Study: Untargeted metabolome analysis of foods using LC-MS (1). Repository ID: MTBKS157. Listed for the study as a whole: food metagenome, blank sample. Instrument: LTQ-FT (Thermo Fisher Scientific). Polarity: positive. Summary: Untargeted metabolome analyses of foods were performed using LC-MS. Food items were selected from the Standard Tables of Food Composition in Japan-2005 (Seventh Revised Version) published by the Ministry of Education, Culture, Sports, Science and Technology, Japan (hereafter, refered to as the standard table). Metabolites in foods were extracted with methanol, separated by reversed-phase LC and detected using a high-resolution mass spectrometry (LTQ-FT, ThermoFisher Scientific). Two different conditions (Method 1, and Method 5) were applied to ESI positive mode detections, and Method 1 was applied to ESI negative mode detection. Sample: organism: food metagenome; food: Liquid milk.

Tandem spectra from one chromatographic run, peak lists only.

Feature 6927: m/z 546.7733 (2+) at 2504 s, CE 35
{188.1109, 6},{205.0902, 9},{211.0573, 2},{217.1296, 2},{415.3050, 58},{416.2619, 11},{529.1802, 6},{537.7786, 3},{660.2997, 5},{672.4700, 3},{678.3845, 100},{679.4483, 27},{748.2807, 5},{775.3693, 2},{876.4617, 11},{877.5972, 3},{888.4780, 49},{889.4948, 22}

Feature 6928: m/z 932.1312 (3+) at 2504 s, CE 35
{854.4396, 10},{855.5615, 6},{889.6293, 6},{893.8902, 100},{899.8956, 90},{907.1351, 6},{983.5554, 32},{984.6694, 13},{1260.9954, 7},{1266.7688, 7},{1815.3851, 8},{1890.0232, 6},{1922.6262, 8},{1939.3416, 11},{1944.4231, 18},{1947.2488, 9},{1951.9613, 6},{1980.3529, 35}

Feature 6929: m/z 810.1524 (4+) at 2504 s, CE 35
{492.4250, 14},{657.3993, 7},{690.5347, 4},{752.5955, 58},{785.7028, 6},{786.4301, 4},{790.0208, 8},{884.5843, 11},{930.0471, 7},{983.6157, 18},{984.5812, 4},{986.8120, 3},{1079.7881, 7},{1128.3062, 100},{1924.4719, 10},{1934.3893, 12},{1948.7960, 6},{1994.8605, 4}

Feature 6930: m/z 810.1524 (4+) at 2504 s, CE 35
{492.4241, 18},{752.6196, 47},{753.2556, 4},{884.5793, 11},{983.6317, 16},{984.5745, 4},{1079.6056, 4},{1128.3755, 100},{1129.2966, 9},{1178.0276, 4},{1922.0496, 4},{1934.7142, 12},{1967.1067, 25},{1972.0892, 3},{1978.7653, 4},{1979.8435, 5},{1989.1969, 9},{1996.6848, 4}

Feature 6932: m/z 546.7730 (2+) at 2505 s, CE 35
{188.1192, 4},{205.0122, 9},{217.0097, 3},{342.3455, 3},{415.3701, 55},{416.4095, 3},{430.9950, 3},{462.3431, 3},{528.8141, 3},{537.9860, 3},{660.4128, 4},{678.4037, 100},{679.5043, 5},{748.2020, 4},{870.4841, 3},{876.5049, 9},{888.4927, 54},{889.5925, 5}

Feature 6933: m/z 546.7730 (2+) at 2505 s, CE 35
{188.0515, 4},{205.0507, 10},{211.0663, 3},{415.2874, 60},{416.3989, 10},{445.0054, 3},{528.7951, 3},{529.4742, 3},{537.7653, 5},{660.4152, 4},{672.5184, 2},{678.3670, 100},{679.3867, 28},{748.2646, 3},{876.4700, 11},{877.4457, 5},{888.4644, 52},{889.5649, 18}

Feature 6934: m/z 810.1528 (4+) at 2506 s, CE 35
{492.4280, 10},{657.3923, 6},{752.6555, 45},{789.9614, 9},{884.5629, 14},{930.1784, 5},{932.3369, 5},{983.5649, 15},{984.5828, 4},{986.6926, 4},{1128.2998, 100},{1832.8932, 4},{1884.8298, 3},{1942.9149, 4},{1947.3964, 18},{1963.3049, 6},{1971.2600, 4},{1985.4076, 5}

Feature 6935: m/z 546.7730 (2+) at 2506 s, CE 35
{188.0511, 9},{205.0232, 12},{206.0785, 6},{342.3257, 5},{415.3141, 69},{416.2585, 34},{529.4861, 11},{538.4283, 12},{661.3895, 5},{678.3666, 74},{679.3565, 100},{680.3331, 28},{749.4033, 5},{877.5499, 16},{878.5637, 5},{888.4671, 22},{889.4980, 70},{890.4760, 27}

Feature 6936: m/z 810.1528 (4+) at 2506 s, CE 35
{492.4871, 21},{657.4362, 7},{752.7204, 91},{785.6973, 7},{884.5169, 19},{885.4567, 6},{930.1052, 11},{983.5889, 27},{984.6257, 9},{1128.2028, 100},{1128.8615, 82},{1720.2551, 9},{1939.6188, 6},{1961.7855, 48},{1969.3015, 9},{1982.2833, 11},{1992.8676, 46},{1993.7819, 9}

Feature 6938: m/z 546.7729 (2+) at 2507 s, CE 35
{188.1404, 7},{205.0117, 9},{211.0376, 5},{415.2826, 73},{416.2986, 46},{417.2728, 5},{445.1547, 6},{529.3841, 6},{538.1753, 6},{678.3815, 92},{679.3207, 100},{680.3206, 27},{876.5064, 6},{877.4807, 9},{878.4495, 7},{888.5624, 30},{889.5971, 56},{890.5753, 22}

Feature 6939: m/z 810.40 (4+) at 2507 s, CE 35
{492.4256, 13},{752.5936, 39},{790.0227, 14},{884.5552, 11},{930.2004, 4},{983.5544, 12},{1079.6132, 4},{1128.3652, 100},{1836.8990, 6},{1929.0114, 6},{1957.1339, 5},{1961.5221, 8},{1967.5261, 20},{1969.5437, 25},{1970.3938, 8},{1987.9723, 5},{1992.0201, 6},{1993.1534, 33}

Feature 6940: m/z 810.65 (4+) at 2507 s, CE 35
{492.4922, 16},{657.4283, 4},{752.6125, 44},{753.3719, 6},{770.4548, 2},{785.5670, 4},{790.2168, 9},{884.5509, 12},{885.5815, 3},{983.5222, 15},{984.6140, 5},{986.8994, 3},{1079.8296, 4},{1128.4568, 100},{1234.9269, 4},{1933.6801, 2},{1950.8167, 3},{1971.1813, 3}

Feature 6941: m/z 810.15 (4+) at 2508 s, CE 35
{492.3674, 7},{752.4695, 33},{779.5223, 5},{786.2176, 25},{789.2038, 4},{789.8109, 100},{790.9457, 8},{884.4495, 7},{897.9907, 4},{942.1826, 7},{983.6586, 12},{1128.1052, 55},{1177.6980, 3},{1845.2858, 5},{1965.0177, 11},{1966.9109, 6},{1991.8453, 6},{1996.4915, 57}

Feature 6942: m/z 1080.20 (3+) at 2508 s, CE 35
{831.5999, 4},{983.6210, 9},{984.6755, 3},{1035.6420, 6},{1041.5950, 61},{1042.5195, 2},{1047.6082, 100},{1128.2446, 3},{1489.6859, 3},{1903.3446, 3},{1910.9001, 3},{1931.5793, 8},{1947.5007, 7},{1950.4747, 3},{1963.0535, 6},{1965.4193, 2},{1966.6720, 12},{1992.8259, 5}

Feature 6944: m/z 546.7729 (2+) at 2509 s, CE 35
{188.0730, 9},{189.0325, 4},{204.9833, 15},{415.2759, 78},{416.3013, 49},{417.3339, 5},{529.3911, 14},{538.3113, 9},{660.3582, 4},{661.3978, 5},{678.3874, 92},{679.3996, 100},{680.4456, 32},{749.3563, 6},{877.6010, 18},{888.7007, 33},{889.5136, 63},{890.4755, 26}

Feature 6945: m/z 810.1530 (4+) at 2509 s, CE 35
{442.8836, 6},{478.3838, 5},{492.4897, 28},{657.3780, 8},{752.7621, 84},{785.7300, 8},{790.4185, 4},{884.5964, 19},{930.3056, 8},{983.5182, 22},{984.5855, 11},{986.8059, 5},{1128.0928, 73},{1128.8153, 100},{1936.3969, 4},{1949.8412, 10},{1956.5983, 6},{1998.5575, 22}

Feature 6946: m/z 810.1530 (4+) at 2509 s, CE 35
{492.4305, 14},{752.5036, 32},{786.2278, 21},{789.8565, 100},{884.6686, 6},{927.9511, 5},{983.5511, 8},{1128.1526, 55},{1910.5355, 7},{1916.7528, 24},{1957.7302, 12},{1962.5814, 7},{1982.4259, 8},{1983.2325, 9},{1987.3713, 5},{1990.6202, 6},{1994.6428, 7},{1996.4441, 21}

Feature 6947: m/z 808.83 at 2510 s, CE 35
{627.1125, 4},{746.1736, 2},{755.9716, 3},{759.5197, 5},{775.2742, 3},{778.9700, 2},{781.6064, 3},{782.6563, 4},{785.7618, 27},{789.3535, 100},{790.2833, 3}

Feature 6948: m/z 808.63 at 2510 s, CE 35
{676.3568, 3},{746.2344, 2},{759.8528, 2},{761.9069, 2},{782.0766, 3},{785.7032, 24},{786.4833, 3},{789.3090, 100},{790.6107, 3}

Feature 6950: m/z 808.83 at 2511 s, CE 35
{645.2299, 2},{676.7342, 2},{754.1482, 2},{761.5666, 2},{778.9393, 4},{780.1160, 2},{783.1318, 2},{785.6545, 19},{786.6058, 5},{789.3215, 100},{790.8087, 5},{794.2254, 2}

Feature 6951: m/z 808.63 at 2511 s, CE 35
{627.1530, 5},{667.8071, 2},{676.3221, 5},{677.3624, 2},{732.6683, 2},{741.8633, 2},{753.0786, 2},{756.0568, 2},{761.9662, 2},{779.1650, 6},{782.2010, 3},{785.6538, 35},{789.2222, 100},{790.2195, 5},{791.3679, 3},{798.0500, 3}

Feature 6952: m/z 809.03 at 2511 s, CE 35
{759.4454, 2},{763.0698, 3},{778.9713, 4},{782.2873, 4},{783.3672, 2},{785.7011, 20},{786.4598, 4},{789.3585, 100},{790.4676, 3},{793.2797, 3},{797.4662, 3}

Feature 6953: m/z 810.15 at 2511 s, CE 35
{492.4279, 3},{752.5724, 18},{761.9630, 3},{770.2736, 2},{779.4415, 4},{786.2180, 21},{789.8986, 100},{792.7750, 3}

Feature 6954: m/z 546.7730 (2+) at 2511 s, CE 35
{187.9503, 8},{189.0391, 6},{205.1579, 10},{206.2049, 5},{415.2587, 57},{416.2988, 46},{417.2766, 24},{529.8000, 7},{538.8747, 16},{678.3896, 40},{679.3976, 75},{680.3624, 100},{681.4099, 13},{878.4864, 14},{888.7557, 6},{889.5928, 29},{890.4766, 71},{891.5659, 16}

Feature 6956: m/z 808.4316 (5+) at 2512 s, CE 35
{626.9739, 4},{759.5004, 4},{782.4456, 4},{783.4754, 3},{785.7651, 22},{788.6783, 7},{789.3586, 100},{864.2828, 3},{897.2808, 5},{927.5606, 3},{941.6099, 5},{951.5315, 4},{1893.1805, 4},{1974.2537, 4},{1980.5707, 7},{1983.3362, 4},{1985.7543, 4},{1995.8285, 7}

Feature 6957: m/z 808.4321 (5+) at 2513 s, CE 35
{675.9885, 4},{779.1651, 7},{785.4839, 10},{786.1684, 8},{789.3599, 100},{790.4283, 4},{897.6126, 5},{917.4458, 5},{942.1425, 3},{951.4349, 4},{977.9976, 4},{1910.1124, 3},{1912.8309, 3},{1934.2565, 16},{1987.7343, 3},{1989.3114, 7},{1990.0032, 8},{1992.7521, 3}

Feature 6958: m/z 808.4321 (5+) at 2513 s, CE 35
{759.5097, 3},{779.0113, 4},{782.3709, 4},{783.5760, 3},{785.6093, 21},{789.2451, 100},{790.2726, 5},{864.2554, 3},{897.3214, 4},{917.4250, 3},{927.2007, 3},{941.7747, 5},{951.7604, 3},{978.0630, 3},{1005.5786, 2},{1948.5968, 5},{1951.4825, 3},{1993.9093, 7}

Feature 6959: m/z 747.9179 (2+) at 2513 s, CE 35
{288.1715, 3},{515.5168, 8},{624.4261, 9},{644.4857, 5},{654.4026, 9},{663.0331, 100},{719.5262, 4},{731.0260, 4},{737.4555, 7},{758.4250, 3},{851.4311, 4},{871.5655, 13},{970.6555, 4},{1190.4810, 4},{1207.6954, 6},{1303.6932, 5},{1320.8964, 4},{1321.6271, 3}

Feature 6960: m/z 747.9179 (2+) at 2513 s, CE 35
{515.5350, 5},{624.4263, 7},{625.4952, 2},{644.5173, 5},{654.3431, 5},{663.1895, 100},{664.1050, 4},{731.2514, 4},{737.4319, 7},{738.3665, 3},{871.6306, 8},{872.6194, 3},{963.5408, 4},{970.8237, 5},{980.4954, 4},{1099.6600, 3},{1207.6018, 3},{1320.6781, 5}

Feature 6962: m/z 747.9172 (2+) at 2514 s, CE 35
{288.2106, 3},{515.3847, 6},{525.2018, 3},{624.3746, 6},{644.4858, 4},{654.2518, 8},{663.0539, 100},{719.3350, 3},{730.7544, 8},{737.4130, 10},{851.5065, 3},{871.5688, 12},{970.6475, 7},{980.3358, 4},{1099.7018, 3},{1190.5474, 3},{1207.6106, 4},{1320.7664, 5}
